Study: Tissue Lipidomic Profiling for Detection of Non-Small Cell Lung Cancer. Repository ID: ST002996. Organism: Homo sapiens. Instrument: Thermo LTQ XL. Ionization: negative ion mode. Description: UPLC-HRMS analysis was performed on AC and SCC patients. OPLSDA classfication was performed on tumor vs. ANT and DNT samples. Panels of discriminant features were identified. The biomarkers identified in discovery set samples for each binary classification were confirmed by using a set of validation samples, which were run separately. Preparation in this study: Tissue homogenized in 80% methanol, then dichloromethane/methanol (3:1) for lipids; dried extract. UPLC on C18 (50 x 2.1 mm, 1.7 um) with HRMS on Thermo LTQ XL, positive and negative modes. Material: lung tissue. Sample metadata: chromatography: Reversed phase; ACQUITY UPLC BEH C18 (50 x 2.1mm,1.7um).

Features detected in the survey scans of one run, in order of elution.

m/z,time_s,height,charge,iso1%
491.3195,182,1.0e5,-,-
457.1429,182,9.8e4,-,-
367.2634,182,9.8e4,-,-
660.4233,182,9.7e4,-,-
519.4047,182,7.9e4,-,-
880.5345,182,6.9e4,-,-
163.0247,182,5.9e4,-,-
820.5116,183,6.0e5,1,78
826.4870,183,5.5e5,-,-
776.4848,183,5.5e5,-,-
844.4970,183,5.3e5,1,39
124.0057,183,5.1e5,-,-
678.4130,183,5.0e5,1,37
479.3188,183,4.6e5,1,36
750.4696,183,4.5e5,-,-
784.5107,183,4.0e5,-,-
492.3444,183,3.8e5,1,23
383.1886,183,3.5e5,1,24
740.4860,183,3.1e5,-,-
842.5164,183,3.0e5,1,47
283.2635,183,3.0e5,-,-
379.3209,183,2.9e5,-,-
461.1434,183,2.4e5,-,-
918.5377,183,2.4e5,-,-
872.5649,183,2.1e5,-,-
459.1432,183,2.0e5,-,-
882.5490,183,2.0e5,-,-
501.3938,183,1.8e5,-,-
562.3860,183,1.8e5,1,56
487.3418,183,1.8e5,-,-
355.2845,183,1.7e5,-,-
455.1446,183,1.5e5,-,-
503.4096,183,1.5e5,-,-
737.4861,183,1.5e5,-,-
591.4617,183,1.5e5,-,-
129.0177,183,1.4e5,-,-
790.4657,183,1.4e5,1,51
864.5370,183,1.2e5,-,-
204.9559,183,1.2e5,-,-
245.1023,183,9.4e4,-,-
115.0020,183,9.2e4,-,-
176.9608,183,9.1e4,-,-
728.4531,183,8.2e4,-,-
640.3969,183,7.9e4,-,-
196.9830,183,7.2e4,-,-
397.2256,183,6.1e4,-,-
145.9981,184,6.3e5,-,-
763.5110,184,5.8e5,1,55
133.0126,184,4.6e5,-,-
595.4933,184,4.3e5,1,43
464.3131,184,4.2e5,-,-
760.4867,184,4.0e5,-,-
836.5100,184,3.7e5,-,-
425.3628,184,3.6e5,-,-
480.3075,184,3.0e5,1,32
766.4684,184,3.0e5,1,28
808.4754,184,2.8e5,-,-
680.4278,184,2.6e5,1,62
531.3677,184,2.6e5,1,44
668.4282,184,2.5e5,1,43
195.0498,184,2.4e5,-,-
810.5270,184,2.3e5,-,-
429.3725,184,2.2e5,-,-
695.5603,184,2.2e5,1,57
739.4528,184,2.1e5,1,57
775.4744,184,2.1e5,-,-
505.3327,184,2.1e5,1,45
311.1680,184,2.1e5,-,-
666.4125,184,2.0e5,1,53
181.0704,184,1.8e5,-,-
888.5589,184,1.8e5,-,-
458.1439,184,1.7e5,-,-
694.4432,184,1.7e5,-,-
875.5501,184,1.7e5,-,-
217.0473,184,1.5e5,-,-
884.5262,184,1.4e5,-,-
774.4669,184,1.4e5,-,-
691.5291,184,1.3e5,-,-
827.5621,184,1.3e5,-,-
221.1535,184,1.2e5,-,-
732.4599,184,1.2e5,-,-
190.0133,184,1.2e5,-,-
869.5357,184,1.2e5,-,-
173.0443,184,1.2e5,-,-
646.4437,184,1.2e5,-,-
692.4274,184,1.1e5,-,-
842.4802,184,1.1e5,-,-
159.0298,184,1.1e5,-,-
764.4499,184,1.1e5,-,-
854.5539,184,1.1e5,-,-
712.4542,184,1.1e5,-,-
138.0181,184,1.1e5,-,-
859.5118,184,1.1e5,-,-
912.5574,184,1.0e5,-,-
707.5240,184,9.7e4,-,-
100.9319,184,9.4e4,-,-
764.4847,184,9.2e4,-,-
724.4595,184,9.1e4,-,-
236.0952,184,9.0e4,-,-
478.2925,184,8.8e4,-,-
